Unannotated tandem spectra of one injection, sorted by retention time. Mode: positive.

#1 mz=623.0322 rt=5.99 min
peaks <- data.frame(productMz = c(623.032, 540.005, 477.990, 558.016, 393.971, 475.992, 455.988, 413.975, 415.972, 331.953, 541.009, 457.983, 351.959, 289.943, 353.956, 290.927, 395.966, 373.968, 478.987, 287.949, 559.018, 333.951),
  rel = c(100, 90, 36, 30, 19, 18, 18, 14, 12, 11, 9, 8, 7, 6, 6, 5, 5, 5, 4, 4, 4, 4))

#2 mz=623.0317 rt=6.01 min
peaks <- data.frame(productMz = c(540.006, 623.032, 477.989, 558.018, 475.994, 393.970, 455.989, 415.973, 413.977, 331.953, 541.007, 351.958, 289.943, 457.982, 478.991, 290.928, 395.965, 287.947, 353.956, 269.939, 329.959, 291.937),
  rel = c(100, 92, 45, 29, 25, 24, 18, 17, 16, 15, 13, 11, 10, 6, 6, 5, 5, 5, 5, 5, 5, 5))

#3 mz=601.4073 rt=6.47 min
peaks <- data.frame(productMz = c(601.404, 459.349, 241.190, 135.116, 173.136, 599.358, 599.413, 159.113, 109.103, 318.213, 233.115, 221.116, 199.108, 317.142, 191.107, 191.180, 111.124, 193.083, 245.150, 429.302, 403.229, 527.288),
  rel = c(100, 23, 13, 12, 11, 11, 10, 10, 9, 9, 9, 8, 8, 8, 8, 8, 8, 7, 7, 7, 7, 7))

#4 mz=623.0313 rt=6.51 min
peaks <- data.frame(productMz = c(540.005, 623.030, 477.988, 558.016, 475.994, 393.970, 455.989, 413.979, 415.970, 331.955, 541.006, 351.961, 289.943, 457.983, 287.947, 353.956, 559.018, 373.966, 333.946, 269.936, 329.958, 395.964),
  rel = c(100, 92, 38, 31, 25, 24, 18, 14, 12, 12, 10, 8, 7, 6, 6, 6, 5, 5, 4, 4, 4, 4))

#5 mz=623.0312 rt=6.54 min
peaks <- data.frame(productMz = c(540.006, 623.031, 477.990, 558.018, 475.992, 393.971, 455.990, 413.977, 415.973, 331.953, 541.011, 351.960, 289.943, 457.983, 287.948, 353.955, 559.021, 395.965, 373.962, 349.967, 291.941, 478.986),
  rel = c(100, 84, 37, 33, 24, 23, 17, 14, 14, 12, 9, 9, 8, 7, 6, 6, 5, 5, 4, 4, 4, 4))

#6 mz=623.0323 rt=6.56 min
peaks <- data.frame(productMz = c(540.006, 623.031, 477.988, 558.016, 475.992, 393.970, 455.987, 415.972, 331.954, 541.012, 413.977, 351.961, 289.943, 287.948, 457.985, 329.958, 125.991, 373.965, 478.988, 333.949, 559.017, 353.957),
  rel = c(100, 83, 39, 30, 23, 22, 18, 16, 13, 12, 12, 10, 7, 6, 6, 5, 5, 5, 4, 4, 4, 4))

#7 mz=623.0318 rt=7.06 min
peaks <- data.frame(productMz = c(540.006, 623.031, 477.989, 558.018, 475.993, 393.972, 455.987, 413.977, 415.972, 331.955, 541.007, 351.960, 457.986, 289.944, 287.947, 333.948, 395.970, 353.955, 290.926, 478.988, 373.966, 125.991),
  rel = c(100, 87, 37, 31, 25, 21, 19, 14, 12, 12, 12, 8, 6, 6, 6, 6, 5, 5, 4, 4, 4, 4))

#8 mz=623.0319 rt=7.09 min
peaks <- data.frame(productMz = c(540.005, 623.032, 477.990, 558.017, 475.993, 393.970, 455.987, 413.977, 415.971, 541.008, 331.956, 351.960, 289.942, 353.957, 269.938, 457.983, 287.948, 373.963, 395.971, 290.930, 311.947, 391.974),
  rel = c(100, 99, 43, 34, 24, 24, 21, 18, 18, 13, 13, 9, 9, 6, 6, 5, 5, 5, 5, 5, 5, 4))

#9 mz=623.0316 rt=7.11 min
peaks <- data.frame(productMz = c(540.005, 623.032, 477.990, 558.017, 393.971, 475.994, 455.985, 331.953, 413.975, 415.972, 541.010, 289.945, 351.962, 457.982, 353.955, 290.931, 478.982, 269.937, 291.940, 411.981, 329.958, 373.967),
  rel = c(100, 81, 37, 32, 21, 19, 17, 15, 15, 13, 13, 9, 8, 8, 5, 5, 5, 5, 4, 4, 4, 4))

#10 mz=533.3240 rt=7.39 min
peaks <- data.frame(productMz = c(533.324, 159.113, 495.350, 179.109, 215.181, 107.090, 171.117, 118.086, 217.120, 207.099, 97.104, 531.334, 473.308, 219.217, 161.064, 208.060, 201.128, 163.077, 249.194, 305.150, 177.165, 136.121),
  rel = c(100, 20, 16, 14, 10, 10, 9, 9, 9, 9, 9, 9, 9, 8, 8, 8, 8, 8, 8, 8, 8, 8))

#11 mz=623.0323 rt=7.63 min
peaks <- data.frame(productMz = c(540.006, 623.032, 477.990, 558.017, 475.993, 393.971, 455.988, 415.972, 541.007, 331.954, 413.975, 351.961, 621.271, 353.957, 457.981, 395.963, 289.944, 373.962, 291.937, 287.946, 559.021, 245.937),
  rel = c(100, 93, 39, 31, 23, 21, 18, 15, 14, 11, 10, 8, 7, 6, 6, 5, 5, 5, 5, 4, 4, 4))

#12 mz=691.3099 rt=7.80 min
peaks <- data.frame(productMz = c(691.314, 631.299, 593.273, 689.468, 147.116, 181.117, 689.431, 353.254, 145.100, 229.159, 636.344, 378.234, 193.122, 195.089, 197.078, 237.185, 351.238, 689.387, 301.075, 123.080, 169.123, 265.106),
  rel = c(100, 24, 16, 16, 13, 12, 12, 11, 11, 10, 10, 10, 10, 10, 10, 10, 9, 9, 9, 9, 9, 9))

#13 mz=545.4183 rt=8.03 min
peaks <- data.frame(productMz = c(437.341, 438.345, 439.348, 109.100),
  rel = c(100, 57, 14, 3))

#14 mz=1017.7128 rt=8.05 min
peaks <- data.frame(productMz = c(519.344, 521.359, 423.362, 523.376, 520.348, 522.362, 483.383, 424.364, 437.340, 219.211, 405.352, 205.194, 205.159, 497.363, 484.387, 439.354, 524.378, 500.407, 438.348, 395.367, 517.385, 421.350),
  rel = c(100, 83, 77, 52, 29, 25, 24, 22, 11, 11, 11, 10, 9, 8, 7, 7, 7, 6, 6, 6, 5, 5))

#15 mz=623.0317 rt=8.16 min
peaks <- data.frame(productMz = c(623.032, 540.006, 477.992, 558.018, 393.971, 475.994, 455.989, 413.976, 415.975, 331.955, 541.008, 351.961, 289.947, 287.949, 457.982, 353.957, 274.935, 373.964, 269.938, 248.978, 478.985, 395.963),
  rel = c(100, 100, 37, 34, 23, 22, 18, 16, 12, 12, 11, 9, 6, 6, 5, 5, 5, 4, 4, 4, 4, 4))

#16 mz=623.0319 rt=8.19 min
peaks <- data.frame(productMz = c(540.007, 623.033, 477.988, 558.017, 475.995, 393.969, 455.987, 415.974, 413.976, 331.952, 541.012, 351.961, 353.958, 289.944, 333.950, 559.018, 373.962, 349.966, 309.952, 478.984),
  rel = c(100, 100, 35, 27, 19, 17, 16, 15, 14, 11, 10, 8, 6, 5, 4, 4, 4, 4, 4, 4))

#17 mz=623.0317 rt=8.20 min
peaks <- data.frame(productMz = c(540.006, 623.032, 477.990, 558.017, 393.971, 475.994, 455.988, 415.973, 413.977, 331.953, 541.010, 351.962, 289.945, 287.949, 457.987, 478.985, 329.956, 269.938, 395.965, 559.020, 290.927, 204.974),
  rel = c(100, 81, 35, 26, 25, 24, 16, 14, 13, 11, 10, 7, 6, 5, 5, 5, 4, 4, 4, 4, 4, 4))

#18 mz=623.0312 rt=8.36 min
peaks <- data.frame(productMz = c(540.007, 623.032, 621.306, 477.990, 558.017, 561.285, 393.971, 475.995, 455.986, 413.977, 415.971, 331.954, 562.289, 541.007, 351.962, 291.941, 289.944, 457.982, 373.964, 287.950, 593.274, 353.956),
  rel = c(100, 98, 84, 37, 33, 31, 26, 21, 19, 15, 14, 13, 12, 11, 8, 6, 5, 5, 5, 4, 4, 4))

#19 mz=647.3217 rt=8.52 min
peaks <- data.frame(productMz = c(647.323, 593.272, 592.266, 533.254, 587.303, 594.275, 459.217, 460.222, 534.258, 588.300, 532.240, 645.497, 645.466, 519.246, 505.230, 595.280, 461.237, 619.321, 199.146, 575.267, 488.241, 207.098),
  rel = c(100, 30, 29, 14, 13, 10, 9, 5, 5, 5, 4, 3, 3, 3, 2, 2, 2, 2, 2, 2, 2, 1))

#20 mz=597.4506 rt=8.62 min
peaks <- data.frame(productMz = c(423.365, 424.361, 205.196, 135.118, 181.121, 127.079, 107.089, 293.282, 595.433, 177.168, 135.083, 201.162, 217.160, 181.091, 339.272, 237.158, 407.369, 119.083, 205.156, 259.206, 137.134, 159.115),
  rel = c(100, 22, 19, 15, 14, 13, 12, 12, 12, 12, 12, 12, 11, 10, 10, 9, 9, 9, 9, 9, 9, 9))

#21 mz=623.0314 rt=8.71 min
peaks <- data.frame(productMz = c(540.007, 623.031, 477.990, 558.016, 475.994, 393.970, 455.987, 415.970, 413.975, 541.009, 331.954, 351.960, 289.944, 333.947, 291.940, 457.986, 478.987, 559.023, 269.939, 290.930, 353.956, 373.964),
  rel = c(100, 98, 36, 33, 24, 23, 21, 15, 14, 13, 12, 6, 6, 6, 5, 5, 5, 5, 5, 5, 5, 5))

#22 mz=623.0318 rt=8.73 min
peaks <- data.frame(productMz = c(540.005, 623.032, 477.989, 558.016, 393.971, 475.994, 455.987, 415.971, 413.975, 331.953, 541.008, 351.959, 457.982, 289.946, 353.956, 333.951, 204.974, 274.928, 329.958, 395.966, 494.005, 559.015),
  rel = c(100, 98, 41, 35, 22, 21, 21, 15, 13, 13, 10, 9, 7, 6, 5, 4, 4, 4, 4, 4, 4, 4))

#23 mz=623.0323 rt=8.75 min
peaks <- data.frame(productMz = c(540.006, 623.033, 477.991, 558.018, 475.995, 393.970, 455.988, 415.973, 413.976, 541.010, 331.954, 351.959, 457.982, 373.965, 269.938, 287.947, 290.929, 245.939, 289.943, 353.958, 478.988, 329.957),
  rel = c(100, 94, 35, 31, 25, 21, 19, 15, 12, 12, 10, 9, 6, 5, 4, 4, 4, 4, 4, 4, 4, 4))

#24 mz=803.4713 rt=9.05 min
peaks <- data.frame(productMz = c(593.275, 801.459, 533.253, 594.278, 592.268, 534.258, 803.463, 595.279, 535.262, 472.147),
  rel = c(100, 47, 46, 45, 36, 20, 11, 8, 7, 6))

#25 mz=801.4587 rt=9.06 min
peaks <- data.frame(productMz = c(593.276, 592.266, 533.253, 594.278, 801.459, 492.173, 534.259, 472.150, 277.178, 595.279, 493.181, 535.259),
  rel = c(100, 47, 44, 37, 36, 16, 15, 6, 4, 4, 4, 4))

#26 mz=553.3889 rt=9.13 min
peaks <- data.frame(productMz = c(287.090, 553.388, 550.625, 288.095, 551.631, 535.373, 269.083, 245.079),
  rel = c(100, 76, 23, 20, 18, 7, 7, 4))

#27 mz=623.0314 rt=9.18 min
peaks <- data.frame(productMz = c(540.006, 623.033, 621.447, 477.990, 558.017, 393.971, 455.988, 475.994, 413.977, 415.975, 331.954, 351.959, 541.006, 289.944, 559.022, 457.980, 353.956, 211.094, 478.984, 274.932, 373.965, 333.952),
  rel = c(100, 82, 53, 36, 35, 24, 23, 21, 16, 15, 15, 11, 9, 7, 7, 6, 6, 6, 5, 5, 5, 4))

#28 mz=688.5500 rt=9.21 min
peaks <- data.frame(productMz = c(181.122, 301.181, 182.127, 163.112, 183.138, 111.045, 302.184, 319.188, 403.357, 231.104, 273.184, 135.117, 427.354, 625.477),
  rel = c(100, 22, 11, 10, 7, 6, 6, 6, 4, 4, 4, 4, 3, 3))

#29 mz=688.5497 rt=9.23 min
peaks <- data.frame(productMz = c(181.123, 301.181, 182.126, 319.190, 163.112, 183.138, 302.186, 111.045, 231.103, 273.184, 283.171, 427.359, 177.127, 347.185, 329.176, 205.122),
  rel = c(100, 45, 11, 11, 11, 9, 8, 6, 6, 4, 4, 4, 4, 4, 4, 3))

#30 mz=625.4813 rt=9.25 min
peaks <- data.frame(productMz = c(622.032, 623.031, 181.123, 540.005, 301.181, 477.992, 558.015, 475.993, 231.104, 393.970, 273.185, 541.008, 183.138, 111.044, 177.127, 413.978, 182.126, 283.168),
  rel = c(100, 33, 28, 17, 15, 7, 5, 5, 5, 4, 4, 4, 4, 4, 3, 3, 3, 3))

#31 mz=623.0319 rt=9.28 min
peaks <- data.frame(productMz = c(540.007, 623.032, 477.989, 558.017, 475.995, 455.987, 393.972, 413.978, 415.972, 437.341, 541.006, 331.956, 351.962, 290.928, 291.939, 329.960, 457.983, 289.943, 301.179, 333.950, 269.941, 247.934),
  rel = c(100, 91, 38, 26, 20, 20, 19, 14, 14, 12, 12, 11, 9, 6, 6, 6, 5, 5, 5, 5, 5, 5))

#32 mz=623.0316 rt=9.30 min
peaks <- data.frame(productMz = c(540.006, 623.032, 477.990, 558.019, 475.994, 393.971, 455.988, 415.974, 331.954, 413.980, 211.095, 541.006, 351.962, 437.345, 353.955, 395.964, 289.946, 291.940, 269.939, 478.984, 457.982, 373.964),
  rel = c(100, 93, 37, 29, 24, 20, 17, 13, 12, 12, 9, 8, 7, 5, 5, 5, 5, 5, 5, 5, 5, 4))

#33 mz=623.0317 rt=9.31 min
peaks <- data.frame(productMz = c(540.006, 623.031, 477.988, 558.017, 475.995, 393.968, 413.977, 455.988, 415.970, 331.953, 541.012, 289.945, 351.964, 457.984, 395.967, 291.937, 287.949, 333.951, 290.927, 311.945, 269.934, 329.959),
  rel = c(100, 82, 44, 37, 34, 21, 17, 16, 16, 12, 12, 10, 8, 7, 7, 7, 6, 5, 5, 5, 5, 5))

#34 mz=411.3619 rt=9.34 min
peaks <- data.frame(productMz = c(411.360, 95.085, 135.114, 163.150, 157.103, 131.084, 137.135, 147.080, 191.179, 109.100, 121.101, 177.159, 393.350, 133.097, 193.166, 271.133, 161.131, 213.159, 155.083, 271.207, 159.115, 185.085),
  rel = c(100, 14, 13, 13, 11, 10, 10, 8, 8, 8, 7, 6, 6, 6, 6, 5, 5, 5, 5, 5, 5, 5))

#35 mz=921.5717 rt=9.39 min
peaks <- data.frame(productMz = c(625.266, 643.274, 626.270, 921.570, 919.557, 644.280, 642.272, 901.552, 593.253, 902.548, 591.259, 565.245, 903.565, 883.534, 592.267, 583.244, 884.532, 624.258, 627.273, 609.266, 645.277, 533.258),
  rel = c(100, 47, 46, 26, 24, 23, 15, 15, 13, 13, 12, 11, 9, 8, 8, 8, 8, 7, 7, 6, 5, 5))

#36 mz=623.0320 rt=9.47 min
peaks <- data.frame(productMz = c(540.007, 623.033, 477.989, 558.016, 393.972, 475.993, 455.985, 413.977, 415.973, 331.955, 209.079, 351.960, 541.010, 289.944, 290.930, 329.963, 353.958, 333.953, 287.946, 457.983, 373.964, 309.952),
  rel = c(100, 81, 46, 36, 24, 20, 20, 17, 16, 15, 10, 9, 9, 8, 7, 7, 7, 7, 6, 6, 6, 6))

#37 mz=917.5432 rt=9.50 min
peaks <- data.frame(productMz = c(593.274, 551.267, 520.248, 592.266, 605.235, 901.547, 623.249, 591.263, 548.280, 606.240, 639.279, 533.249, 552.277, 899.522, 549.269, 594.278, 902.540, 641.256, 801.459, 883.534, 661.292, 519.236),
  rel = c(100, 49, 39, 34, 31, 29, 27, 24, 24, 23, 22, 22, 22, 21, 21, 20, 19, 17, 17, 16, 16, 16))

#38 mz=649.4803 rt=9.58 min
peaks <- data.frame(productMz = c(649.477, 468.356, 204.114, 469.360, 647.459, 646.513, 205.117, 222.122, 495.262, 605.441, 647.353, 255.231, 355.221, 243.099, 257.114, 185.056, 210.127, 381.216, 137.137, 96.067, 397.264, 135.122),
  rel = c(100, 27, 14, 6, 4, 2, 2, 2, 2, 2, 2, 2, 2, 2, 1, 1, 1, 1, 1, 1, 1, 1))

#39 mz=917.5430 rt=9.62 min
peaks <- data.frame(productMz = c(745.361, 917.545, 746.361, 520.247, 593.280, 551.260, 702.336, 901.541, 552.274, 607.262, 639.272, 883.527, 623.244, 606.286, 521.247, 533.250, 747.365, 591.259, 592.269, 548.275, 624.248, 885.522),
  rel = c(100, 85, 59, 37, 36, 30, 24, 23, 23, 21, 21, 18, 18, 17, 16, 15, 15, 14, 14, 14, 14, 13))

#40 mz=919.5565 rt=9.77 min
peaks <- data.frame(productMz = c(591.257, 609.265, 919.550, 592.258, 901.547, 520.244, 902.547, 610.283, 917.534, 608.257, 691.306, 552.272, 535.238, 639.280, 551.271, 607.260, 521.250, 593.262, 639.241, 625.262, 518.226, 640.275),
  rel = c(100, 79, 56, 42, 28, 26, 24, 23, 21, 19, 19, 18, 17, 17, 16, 15, 15, 14, 14, 13, 13, 13))

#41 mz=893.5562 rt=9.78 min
peaks <- data.frame(productMz = c(539.240, 540.242, 893.552, 615.254, 541.249, 616.274, 583.232, 614.238, 593.265, 538.233, 542.247, 611.288, 521.255),
  rel = c(100, 44, 17, 15, 9, 8, 3, 3, 3, 3, 3, 3, 3))

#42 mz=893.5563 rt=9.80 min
peaks <- data.frame(productMz = c(539.241, 540.243, 893.552, 615.258, 616.261, 541.253),
  rel = c(100, 29, 20, 13, 7, 4))

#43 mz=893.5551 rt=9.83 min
peaks <- data.frame(productMz = c(539.241, 540.244, 615.256, 893.556, 616.260, 541.247, 570.255),
  rel = c(100, 44, 17, 15, 8, 7, 4))

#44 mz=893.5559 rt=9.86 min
peaks <- data.frame(productMz = c(539.242, 540.244, 615.259, 893.554, 541.248, 616.262),
  rel = c(100, 35, 16, 12, 5, 4))

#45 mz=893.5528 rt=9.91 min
peaks <- data.frame(productMz = c(539.241, 540.244, 615.256, 893.551, 541.246, 616.257),
  rel = c(100, 34, 17, 11, 7, 5))

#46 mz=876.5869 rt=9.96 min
peaks <- data.frame(productMz = c(594.277, 593.272, 872.575, 873.578, 534.257, 595.281, 533.254, 874.583, 592.267, 535.260, 596.284, 536.265),
  rel = c(100, 83, 78, 63, 44, 39, 24, 21, 19, 17, 8, 3))

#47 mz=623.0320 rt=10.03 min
peaks <- data.frame(productMz = c(540.004, 623.031, 477.986, 413.977, 558.015, 475.993, 393.968, 455.984, 541.011, 287.946, 415.979, 289.939, 333.949, 351.970, 191.961, 269.934, 329.954, 311.953, 391.988, 331.950, 274.935, 457.979),
  rel = c(100, 84, 39, 30, 28, 25, 24, 23, 15, 13, 10, 10, 9, 9, 8, 8, 7, 7, 7, 7, 7, 7))

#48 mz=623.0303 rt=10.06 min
peaks <- data.frame(productMz = c(623.030, 540.006, 558.017, 477.985, 393.973, 413.977, 605.458, 415.974, 606.474, 455.999, 351.957, 331.951, 107.087, 478.976, 189.171, 475.987, 579.476, 204.974, 289.945, 248.982, 282.273, 163.116),
  rel = c(100, 96, 33, 32, 22, 18, 17, 13, 13, 12, 12, 12, 11, 11, 10, 9, 9, 8, 7, 7, 6, 6))

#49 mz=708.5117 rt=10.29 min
peaks <- data.frame(productMz = c(495.267, 551.329, 607.391, 663.454, 552.332, 496.270, 608.395, 439.203, 664.458, 553.335, 609.399, 440.205, 497.273, 665.459, 383.143),
  rel = c(100, 90, 68, 34, 31, 29, 27, 17, 17, 6, 6, 6, 5, 4, 3))

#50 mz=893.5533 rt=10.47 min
peaks <- data.frame(productMz = c(539.243, 540.244, 615.253, 893.552, 616.259, 612.249, 611.244, 890.547, 551.220, 541.263, 889.554, 617.259, 552.229, 614.253, 891.566, 538.242, 610.250),
  rel = c(100, 38, 37, 27, 16, 14, 13, 10, 8, 7, 6, 5, 5, 4, 4, 4, 3))

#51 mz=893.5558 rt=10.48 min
peaks <- data.frame(productMz = c(539.242, 540.244, 615.260, 893.551, 616.268, 541.237, 611.242, 583.236, 551.221, 612.259, 889.561),
  rel = c(100, 36, 27, 19, 9, 7, 6, 6, 5, 5, 4))

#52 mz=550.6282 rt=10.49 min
peaks <- data.frame(productMz = c(550.624, 191.179, 189.164, 217.202, 159.121, 109.066, 107.088, 187.148, 135.112, 173.127, 122.108, 175.145, 347.303, 243.206, 271.253, 149.133, 283.267, 547.381, 123.119, 133.100, 203.180, 257.229),
  rel = c(100, 14, 9, 9, 8, 7, 6, 6, 6, 5, 5, 5, 5, 5, 4, 4, 4, 4, 4, 4, 4, 4))

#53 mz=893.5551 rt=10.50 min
peaks <- data.frame(productMz = c(539.242, 540.244, 615.258, 893.556, 616.262, 541.250, 583.229),
  rel = c(100, 37, 30, 20, 10, 8, 4))

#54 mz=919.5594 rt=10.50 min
peaks <- data.frame(productMz = c(919.561, 578.289, 622.278, 579.292, 506.268, 902.553, 535.273, 563.267, 651.272, 604.277, 477.267, 901.545, 591.261, 917.565, 549.251, 519.241, 592.260, 639.275, 623.283, 503.251, 478.269, 519.275),
  rel = c(100, 63, 47, 37, 35, 29, 26, 24, 23, 23, 22, 20, 18, 16, 16, 14, 14, 14, 13, 13, 12, 12))

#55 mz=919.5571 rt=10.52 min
peaks <- data.frame(productMz = c(919.559, 578.287, 563.266, 622.277, 901.548, 477.261, 604.264, 506.266, 579.288, 535.251, 536.246, 491.243, 518.228, 591.254, 902.553, 564.265, 609.268, 507.268, 641.292, 623.284, 503.243, 478.268),
  rel = c(100, 63, 44, 34, 31, 30, 28, 28, 26, 24, 23, 22, 22, 20, 20, 16, 14, 14, 13, 12, 11, 11))

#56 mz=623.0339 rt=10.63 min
peaks <- data.frame(productMz = c(540.009, 477.988, 623.031, 475.995, 455.980, 558.012, 621.419, 285.948, 541.019, 393.978, 125.995, 351.958, 395.996, 248.987, 289.945, 287.951, 413.980, 456.025, 265.943, 332.932, 415.971, 226.968),
  rel = c(100, 89, 80, 39, 29, 26, 25, 23, 23, 22, 19, 13, 11, 11, 11, 10, 10, 10, 10, 9, 9, 9))

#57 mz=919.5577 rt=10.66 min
peaks <- data.frame(productMz = c(591.261, 592.263, 677.295, 531.240, 919.556, 678.297, 659.285, 593.273, 559.227, 579.260, 639.276, 532.239, 660.292, 640.288, 476.259, 477.265, 503.248, 607.259, 504.257, 560.242, 679.305, 917.587),
  rel = c(100, 40, 32, 18, 17, 15, 13, 9, 8, 7, 6, 6, 5, 5, 5, 5, 5, 5, 4, 4, 4, 4))

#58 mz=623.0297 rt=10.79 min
peaks <- data.frame(productMz = c(540.009, 623.032, 455.988, 477.987, 558.018, 475.998, 457.978, 393.966, 478.996, 415.974, 331.957, 157.097, 541.004, 413.972, 351.957, 621.432, 373.964, 190.174, 411.977, 241.109, 311.007, 619.377),
  rel = c(100, 87, 62, 53, 50, 42, 35, 35, 22, 22, 16, 15, 15, 14, 12, 12, 11, 11, 11, 11, 10, 10))

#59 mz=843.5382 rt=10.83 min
peaks <- data.frame(productMz = c(565.244, 503.243, 566.245, 504.238, 521.241, 567.253, 497.299, 394.291, 491.199, 115.965, 174.017, 677.438, 206.204, 365.299, 143.150, 149.133, 254.198),
  rel = c(100, 44, 26, 19, 11, 8, 4, 4, 4, 4, 4, 4, 3, 3, 3, 3, 3))

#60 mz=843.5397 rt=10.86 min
peaks <- data.frame(productMz = c(565.243, 503.240, 566.248, 504.249, 521.255, 505.253, 491.210, 843.536, 567.242, 503.187),
  rel = c(100, 56, 30, 28, 15, 7, 7, 4, 4, 3))

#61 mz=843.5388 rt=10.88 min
peaks <- data.frame(productMz = c(565.242, 503.243, 566.245, 504.244, 521.253, 522.264, 843.527, 505.257, 567.266, 564.208, 492.202),
  rel = c(100, 59, 44, 27, 12, 7, 6, 5, 4, 4, 3))

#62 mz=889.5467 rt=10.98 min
peaks <- data.frame(productMz = c(593.240, 611.252, 594.241, 533.215, 610.241, 612.259, 887.572, 534.222, 595.249, 561.212, 551.231, 871.540, 613.254),
  rel = c(100, 47, 38, 18, 14, 13, 11, 11, 6, 6, 4, 4, 3))

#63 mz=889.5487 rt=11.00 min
peaks <- data.frame(productMz = c(593.240, 611.248, 594.242, 612.248, 533.219, 887.575, 595.243, 613.266, 517.231, 534.220, 551.212, 561.212, 610.242, 592.262, 886.568, 871.560, 562.217),
  rel = c(100, 48, 30, 23, 15, 8, 7, 6, 6, 6, 6, 6, 6, 5, 4, 3, 3))

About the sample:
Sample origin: Atta texana
MS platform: maXis
Run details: setting: fungus garden layer C; material: fungus garden; method: C18 reversed phase LC, maXis Q-TOF, ESI positive; extract: dichloromethane-methanol (2:1)
Study: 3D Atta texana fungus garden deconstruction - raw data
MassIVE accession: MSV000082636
